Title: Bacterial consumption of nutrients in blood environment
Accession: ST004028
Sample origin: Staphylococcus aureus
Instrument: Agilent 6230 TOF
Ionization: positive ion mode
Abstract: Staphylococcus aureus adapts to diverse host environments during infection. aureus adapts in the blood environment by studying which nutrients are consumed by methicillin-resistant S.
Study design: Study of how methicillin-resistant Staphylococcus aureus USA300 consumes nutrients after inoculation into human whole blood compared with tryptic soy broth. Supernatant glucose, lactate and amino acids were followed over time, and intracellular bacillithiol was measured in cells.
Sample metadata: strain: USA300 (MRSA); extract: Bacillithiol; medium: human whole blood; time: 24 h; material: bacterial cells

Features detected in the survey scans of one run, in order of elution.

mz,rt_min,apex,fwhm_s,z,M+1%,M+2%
226.182,2.64,1.4e4,72,-,-,-
462.216,2.64,1.4e4,111,-,-,-
55.051,2.64,1.2e4,77,-,-,-
235.149,2.64,1.1e4,29,-,-,-
782.600,2.64,9.8e3,63,-,-,-
176.143,2.64,9.7e3,67,-,-,-
202.092,2.64,9.7e3,6,-,-,-
571.277,2.64,9.2e3,6,-,-,-
181.109,2.64,8.6e3,22,-,-,-
401.128,2.64,8.2e3,65,-,-,-
107.105,2.66,3.4e4,84,-,-,-
199.182,2.66,3.3e4,80,1,21,-
243.030,2.66,2.5e4,23,-,-,-
284.298,2.66,1.8e4,87,-,-,-
531.394,2.66,1.8e4,189,-,-,-
385.348,2.66,1.4e4,97,-,-,-
505.077,2.66,9.5e3,9,-,-,-
325.324,2.66,8.0e3,80,-,-,-
200.103,2.67,3.6e4,6,-,-,-
73.066,2.67,3.4e4,91,-,-,-
103.090,2.67,2.8e4,92,-,-,-
228.201,2.67,2.7e4,99,-,-,-
279.163,2.67,2.4e4,84,-,-,-
349.157,2.67,2.2e4,12,-,-,-
139.117,2.67,2.1e4,33,-,-,-
256.268,2.67,1.8e4,92,-,-,-
280.266,2.67,1.5e4,92,-,-,-
136.045,2.67,1.2e4,4,-,-,-
144.118,2.67,1.0e4,11,-,-,-
413.325,2.67,9.4e3,34,-,-,-
361.232,2.67,8.9e3,50,-,-,-
227.179,2.69,5.1e4,11,-,-,-
130.090,2.69,2.7e4,96,-,-,-
277.095,2.69,1.6e4,11,-,-,-
152.067,2.69,1.5e4,12,-,-,-
275.074,2.69,8.1e3,10,-,-,-
213.123,2.72,2.1e4,13,-,-,-
161.134,2.72,1.2e4,94,-,-,-
230.119,2.72,9.8e3,9,-,-,-
149.115,2.74,1.7e4,40,-,-,-
300.275,2.74,1.2e4,9,-,-,-
90.089,2.74,9.1e3,15,-,-,-
186.069,2.76,2.3e4,8,-,-,-
225.101,2.77,1.3e4,7,-,-,-
466.339,2.77,1.3e4,63,-,-,-
751.098,2.77,1.1e4,5,-,-,-
414.030,2.77,9.5e3,8,-,-,-
636.083,2.77,8.9e3,8,-,-,-
425.358,2.77,8.5e3,37,-,-,-
658.060,2.77,8.2e3,9,-,-,-
434.255,2.77,7.8e3,21,-,-,-
376.056,2.79,4.6e4,9,-,-,-
501.070,2.79,3.9e4,7,-,-,-
773.081,2.79,3.3e4,8,1,21,34
626.084,2.79,2.3e4,7,-,-,-
746.046,2.79,1.0e4,6,-,-,-
503.069,2.79,1.0e4,5,-,-,-
143.049,2.79,9.5e3,10,-,-,-
292.069,2.79,8.9e3,6,-,-,-
539.028,2.79,8.9e3,8,-,-,-
148.006,2.81,2.6e4,12,-,-,-
523.053,2.81,2.3e4,9,-,-,-
398.039,2.81,2.2e4,10,-,-,-
163.979,2.81,2.2e4,14,-,-,-
189.035,2.81,1.5e4,14,-,-,-
273.026,2.81,1.4e4,11,-,-,-
620.090,2.81,1.1e4,8,-,-,-
208.084,2.81,8.3e3,8,-,-,-
370.061,2.82,4.3e4,26,-,-,-
495.076,2.82,1.3e4,12,-,-,-
476.331,2.82,8.3e3,11,-,-,-
195.119,2.84,1.2e4,12,-,-,-
455.302,2.84,8.2e3,9,-,-,-
134.082,2.86,4.9e4,87,-,-,-
200.073,2.86,1.3e4,29,-,-,-
408.033,2.87,1.4e4,30,-,-,-
248.067,2.87,1.3e4,14,-,-,-
144.114,2.87,1.0e4,18,-,-,-
580.325,2.87,9.1e3,200,-,-,-
165.144,2.87,8.3e3,30,-,-,-
259.188,2.87,8.0e3,13,-,-,-
293.182,2.87,7.9e3,28,-,-,-
142.097,2.89,1.6e4,8,-,-,-
187.046,2.89,1.2e4,17,-,-,-
392.044,2.89,1.2e4,24,-,-,-
438.302,2.89,8.9e3,8,-,-,-
136.116,2.89,8.6e3,15,-,-,-
144.050,2.91,3.3e4,11,-,-,-
538.542,2.91,2.2e4,88,-,-,-
344.234,2.91,1.5e4,175,-,-,-
342.334,2.91,1.3e4,71,-,-,-
204.102,2.91,8.7e3,8,-,-,-
339.209,2.91,8.4e3,76,-,-,-
384.351,2.92,3.8e4,100,-,-,-
369.256,2.92,9.6e3,10,-,-,-
794.603,2.92,8.0e3,84,-,-,-
148.129,2.94,4.4e4,57,-,-,-
588.476,2.94,3.9e4,110,-,-,-
792.604,2.94,3.6e4,125,-,-,-
213.129,2.94,2.0e4,11,-,-,-
349.162,2.94,2.0e4,6,-,-,-
173.073,2.94,2.0e4,9,-,-,-
518.351,2.94,1.1e4,81,-,-,-
526.299,2.94,8.9e3,11,-,-,-
244.193,2.94,8.8e3,8,-,-,-
152.074,2.94,8.4e3,11,-,-,-
730.574,2.94,8.2e3,49,-,-,-
537.539,2.96,5.2e4,89,-,-,-
538.343,2.96,2.8e4,57,-,-,-
565.574,2.96,2.1e4,87,-,-,-
711.095,2.96,1.6e4,168,-,-,-
401.342,2.96,1.1e4,51,-,-,-
115.088,2.96,1.1e4,44,-,-,-
488.360,2.96,7.8e3,20,-,-,-
224.116,2.97,3.8e4,13,1,19,-
229.125,2.97,1.8e4,31,-,-,-
450.395,2.97,1.3e4,19,-,-,-
90.085,2.97,9.8e3,18,-,-,-
528.413,2.97,9.3e3,147,-,-,-
277.095,2.99,3.9e4,11,-,-,-
293.082,2.99,2.8e4,6,-,-,-
502.298,2.99,2.6e4,13,-,-,-
483.302,2.99,1.9e4,5,-,-,-
581.351,2.99,1.5e4,13,-,-,-
785.508,2.99,1.1e4,12,-,-,-
434.323,2.99,1.0e4,16,-,-,-
230.120,2.99,1.0e4,8,-,-,-
786.520,2.99,1.0e4,10,-,-,-
272.143,2.99,9.5e3,9,-,-,-
181.102,3.01,3.9e4,13,-,-,-
263.060,3.01,1.9e4,60,-,-,-
178.125,3.01,1.6e4,63,-,-,-
381.091,3.01,1.2e4,14,-,-,-
452.388,3.01,9.6e3,26,-,-,-
367.104,3.01,9.1e3,5,-,-,-
482.407,3.02,2.4e4,187,-,-,-
589.472,3.02,1.9e4,111,-,-,-
349.182,3.02,1.5e4,129,-,-,-
504.325,3.02,8.3e3,11,-,-,-
439.379,3.02,8.0e3,6,-,-,-
179.160,3.02,7.9e3,25,-,-,-
539.348,3.04,1.1e4,93,-,-,-
459.323,3.04,1.0e4,47,-,-,-
427.217,3.04,8.6e3,58,-,-,-
480.313,3.06,2.8e4,14,1,31,-
663.458,3.06,2.1e4,165,-,-,-
226.123,3.06,1.3e4,13,-,-,-
361.228,3.06,7.8e3,16,-,-,-
314.290,3.07,5.3e4,8,1,21,-
216.102,3.07,2.2e4,28,-,-,-
207.116,3.07,1.9e4,8,-,-,-
540.325,3.07,1.6e4,127,-,-,-
140.080,3.07,1.1e4,12,-,-,-
619.440,3.07,9.1e3,177,-,-,-
810.538,3.07,8.7e3,90,-,-,-
146.116,3.09,5.0e4,89,-,-,-
74.060,3.09,4.0e4,87,-,-,-
294.211,3.09,3.8e4,186,-,-,-
259.220,3.09,2.7e4,9,-,-,-
793.603,3.09,2.1e4,135,-,-,-
400.132,3.09,1.6e4,172,-,-,-
305.163,3.11,2.2e4,11,-,-,-
395.360,3.11,1.2e4,196,-,-,-
664.459,3.11,1.0e4,174,-,-,-
823.222,3.12,4.2e4,188,-,-,-
478.296,3.12,3.4e4,34,1,32,-
836.544,3.12,1.7e4,86,-,-,-
173.023,3.12,1.6e4,54,-,-,-
476.323,3.12,1.3e4,25,-,-,-
525.275,3.12,1.2e4,33,-,-,-
738.545,3.12,9.6e3,126,-,-,-
497.290,3.12,8.0e3,21,-,-,-
533.401,3.14,2.6e4,131,-,-,-
596.277,3.14,8.9e3,100,-,-,-
660.314,3.14,8.1e3,75,-,-,-
454.299,3.16,4.7e4,13,1,27,-
744.342,3.16,1.1e4,233,-,-,-
452.381,3.16,8.4e3,6,-,-,-
423.232,3.16,8.2e3,32,-,-,-
296.143,3.16,8.0e3,17,-,-,-
440.243,3.17,3.0e4,131,-,-,-
505.077,3.17,1.4e4,48,-,-,-
283.023,3.17,8.7e3,33,-,-,-
147.028,3.19,1.5e4,15,-,-,-
148.025,3.19,1.1e4,19,-,-,-
718.353,3.19,1.1e4,105,-,-,-
837.551,3.19,8.6e3,101,-,-,-
609.093,3.19,8.2e3,5,-,-,-
121.117,3.21,5.6e4,14,-,-,-
813.548,3.21,3.5e4,94,-,-,-
243.123,3.21,1.4e4,5,-,-,-
666.689,3.21,1.3e4,95,-,-,-
192.072,3.21,9.1e3,9,-,-,-
144.121,3.21,9.1e3,14,-,-,-
426.215,3.22,3.1e4,115,-,-,-
538.340,3.22,2.5e4,12,-,-,-
280.164,3.22,1.0e4,28,-,-,-
439.385,3.22,8.6e3,17,-,-,-
303.089,3.24,5.2e4,65,-,-,-
293.089,3.24,3.6e4,15,-,-,-
305.159,3.24,2.1e4,18,-,-,-
328.288,3.24,1.9e4,168,-,-,-
538.389,3.24,1.7e4,12,-,-,-
624.342,3.24,1.3e4,169,-,-,-
176.076,3.24,9.3e3,42,-,-,-
253.104,3.24,8.9e3,10,-,-,-
815.699,3.26,4.2e4,83,1,51,18
768.160,3.26,1.6e4,188,-,-,-
377.201,3.26,7.8e3,19,-,-,-
178.057,3.27,4.7e4,15,-,-,-
388.261,3.27,1.2e4,47,-,-,-
341.111,3.27,1.1e4,13,-,-,-
813.683,3.29,4.1e4,83,1,54,-
787.669,3.29,3.0e4,82,1,59,21
771.152,3.29,1.2e4,140,-,-,-
151.109,3.29,8.3e3,29,-,-,-
286.074,3.31,2.2e4,64,-,-,-
380.258,3.31,1.6e4,14,-,-,-
826.220,3.31,1.5e4,192,-,-,-
827.214,3.31,1.3e4,188,-,-,-
814.554,3.31,1.3e4,107,-,-,-
527.058,3.31,1.1e4,52,-,-,-
393.214,3.31,1.0e4,57,-,-,-
452.388,3.31,9.4e3,38,-,-,-
489.082,3.32,2.4e4,40,-,-,-
237.092,3.32,2.1e4,19,-,-,-
251.077,3.32,1.3e4,24,-,-,-
289.146,3.32,8.9e3,10,-,-,-
193.156,3.32,8.0e3,8,-,-,-
609.106,3.32,7.9e3,10,-,-,-
788.546,3.34,1.6e4,88,-,-,-
304.092,3.34,8.5e3,42,-,-,-
219.084,3.34,8.1e3,12,-,-,-
365.115,3.36,4.5e4,5,-,-,-
432.286,3.36,1.0e4,12,-,-,-
223.096,3.36,9.6e3,10,-,-,-
341.267,3.36,8.0e3,18,-,-,-
230.186,3.37,9.1e3,7,-,-,-
587.278,3.37,8.7e3,193,-,-,-
207.114,3.39,4.6e4,9,-,-,-
381.089,3.39,1.4e4,12,-,-,-
244.193,3.39,1.3e4,36,-,-,-
291.093,3.39,9.8e3,31,-,-,-
151.106,3.39,7.9e3,18,-,-,-
289.150,3.39,7.8e3,18,-,-,-
824.225,3.41,1.9e4,190,-,-,-
273.170,3.41,1.5e4,39,-,-,-
361.150,3.41,1.1e4,23,-,-,-
511.065,3.41,1.1e4,50,-,-,-
517.368,3.41,1.0e4,143,-,-,-
295.207,3.41,9.3e3,20,-,-,-
260.162,3.41,8.2e3,7,-,-,-
408.352,3.42,1.1e4,41,-,-,-
369.247,3.42,1.0e4,9,-,-,-
767.157,3.44,4.0e4,186,-,-,-
152.076,3.44,9.8e3,23,-,-,-
140.106,3.46,1.3e4,30,-,-,-
542.220,3.46,1.0e4,90,-,-,-
149.119,3.46,9.5e3,11,-,-,-
736.544,3.47,5.1e4,120,1,57,-
638.658,3.47,1.3e4,96,1,47,-
838.559,3.47,1.3e4,105,-,-,-
402.972,3.47,1.1e4,73,-,-,-
267.029,3.47,9.8e3,63,-,-,-
142.105,3.47,8.4e3,13,-,-,-
538.359,3.49,2.7e4,27,-,-,-
297.290,3.49,1.2e4,111,-,-,-
408.359,3.49,1.1e4,9,-,-,-
280.165,3.49,9.1e3,6,-,-,-
794.323,3.49,8.3e3,178,-,-,-
484.261,3.51,5.3e4,205,1,30,-
322.194,3.51,1.4e4,105,-,-,-
305.163,3.52,2.2e4,18,-,-,-
834.537,3.52,1.7e4,75,-,-,-
611.631,3.52,1.5e4,96,-,-,-
501.377,3.52,9.9e3,171,-,-,-
434.324,3.52,9.5e3,9,-,-,-
244.196,3.52,9.0e3,32,-,-,-
245.095,3.54,4.6e4,8,-,-,-
487.364,3.54,2.6e4,186,-,-,-
202.096,3.54,1.3e4,35,-,-,-
243.119,3.54,1.1e4,7,-,-,-
318.191,3.56,4.5e4,11,-,-,-
374.255,3.56,1.8e4,13,-,-,-
540.213,3.56,1.7e4,99,-,-,-
533.047,3.56,8.1e3,45,-,-,-
925.399,3.56,7.9e3,279,-,-,-
610.627,3.57,3.2e4,96,-,-,-
457.352,3.57,1.5e4,170,-,-,-
457.437,3.57,1.3e4,112,-,-,-
283.051,3.57,1.3e4,7,-,-,-
835.537,3.57,8.9e3,64,-,-,-
443.339,3.59,5.2e4,169,-,-,-
429.327,3.59,2.4e4,150,-,-,-
483.284,3.59,1.9e4,87,-,-,-
258.114,3.59,1.1e4,11,-,-,-
90.088,3.61,1.2e4,12,-,-,-
629.298,3.61,1.1e4,205,-,-,-
473.349,3.62,1.5e4,181,-,-,-
185.157,3.62,1.2e4,7,-,-,-
135.112,3.62,1.2e4,32,-,-,-
449.200,3.62,1.0e4,14,-,-,-
165.113,3.62,1.0e4,36,-,-,-
427.221,3.62,8.8e3,10,-,-,-
789.551,3.62,8.5e3,94,-,-,-
349.131,3.64,2.2e4,40,-,-,-
385.296,3.64,1.9e4,97,-,-,-
542.215,3.64,1.0e4,9,-,-,-
430.323,3.64,8.3e3,134,-,-,-
444.342,3.66,1.6e4,170,-,-,-
430.241,3.66,8.8e3,11,-,-,-
448.259,3.67,1.7e4,573,-,-,-
441.253,3.67,1.0e4,49,-,-,-
342.327,3.67,9.7e3,14,-,-,-
370.351,3.69,1.6e4,18,-,-,-
770.157,3.69,1.4e4,167,-,-,-
408.148,3.69,1.2e4,11,-,-,-
453.216,3.69,1.2e4,166,-,-,-
472.344,3.69,1.2e4,138,-,-,-
125.084,3.69,9.8e3,13,-,-,-
556.281,3.69,9.6e3,225,-,-,-
789.276,3.69,8.3e3,8,-,-,-
422.231,3.71,2.7e4,67,1,35,-
273.167,3.71,1.7e4,7,-,-,-
434.317,3.71,1.0e4,50,-,-,-
432.287,3.71,1.0e4,28,-,-,-
437.248,3.71,9.5e3,11,-,-,-
289.149,3.71,7.9e3,7,-,-,-
713.094,3.72,1.5e4,167,-,-,-
541.240,3.72,1.2e4,139,-,-,-
585.273,3.72,1.2e4,195,-,-,-
222.108,3.72,1.1e4,14,-,-,-
369.265,3.72,1.0e4,6,-,-,-
386.169,3.72,8.5e3,12,-,-,-
394.357,3.74,4.3e4,187,-,-,-
793.319,3.74,1.6e4,201,-,-,-
837.346,3.74,1.4e4,270,1,55,-
458.377,3.74,1.1e4,36,-,-,-
339.207,3.74,9.7e3,45,-,-,-
441.248,3.74,9.1e3,8,-,-,-
351.333,3.74,8.1e3,52,-,-,-
1085.470,3.74,8.1e3,289,-,-,-
507.225,3.74,8.0e3,145,-,-,-
296.143,3.76,8.9e3,23,-,-,-
182.124,3.76,7.8e3,14,-,-,-
423.236,3.77,9.5e3,25,-,-,-
280.161,3.77,9.2e3,10,-,-,-
570.460,3.79,1.8e4,195,1,37,-
279.214,3.79,1.5e4,116,-,-,-
223.150,3.79,1.2e4,6,-,-,-
125.080,3.79,9.8e3,13,-,-,-
415.299,3.79,8.5e3,154,-,-,-
319.237,3.81,1.2e4,65,-,-,-
165.116,3.81,1.2e4,17,-,-,-
658.513,3.81,1.1e4,186,-,-,-
235.146,3.81,1.1e4,139,-,-,-
150.063,3.81,9.8e3,6,-,-,-
172.042,3.81,8.2e3,6,-,-,-
341.258,3.82,8.6e3,6,-,-,-
140.024,3.82,8.3e3,10,-,-,-
427.246,3.82,8.2e3,12,-,-,-
96.044,3.84,3.8e4,12,-,-,-
593.093,3.84,1.8e4,70,-,-,-
880.284,3.84,8.6e3,196,-,-,-
197.122,3.86,1.7e4,8,-,-,-
195.124,3.86,1.3e4,100,-,-,-
369.262,3.86,1.1e4,28,-,-,-
280.144,3.86,8.9e3,22,-,-,-
439.386,3.86,8.7e3,108,-,-,-
69.045,3.87,2.5e4,112,-,-,-
425.359,3.87,1.1e4,97,-,-,-
197.155,3.87,9.5e3,14,-,-,-
578.391,3.87,9.1e3,215,-,-,-
441.256,3.87,8.8e3,11,-,-,-
268.089,3.87,8.6e3,7,-,-,-
325.125,3.87,8.6e3,8,-,-,-
399.310,3.89,5.1e4,169,-,-,-
283.055,3.89,4.1e4,11,1,17,-
449.192,3.89,3.0e4,11,-,-,-
87.055,3.89,2.5e4,141,-,-,-
308.107,3.89,2.2e4,9,-,-,-
374.254,3.89,2.2e4,10,-,-,-
387.002,3.89,1.7e4,85,-,-,-
99.091,3.89,1.7e4,133,-,-,-
137.055,3.89,1.2e4,7,-,-,-
319.190,3.89,1.2e4,5,-,-,-
512.419,3.89,1.1e4,187,-,-,-
154.123,3.89,9.3e3,17,-,-,-
631.066,3.89,9.1e3,50,-,-,-
450.203,3.89,8.1e3,5,-,-,-
538.377,3.91,2.2e4,29,-,-,-
615.081,3.91,1.5e4,68,-,-,-
341.264,3.91,1.1e4,33,-,-,-
488.364,3.91,9.6e3,153,-,-,-
496.420,3.91,9.6e3,156,-,-,-
304.152,3.91,8.8e3,8,-,-,-
247.126,3.91,8.3e3,15,-,-,-
182.121,3.92,1.0e4,11,-,-,-
229.145,3.92,1.0e4,34,-,-,-
540.445,3.92,8.5e3,163,-,-,-
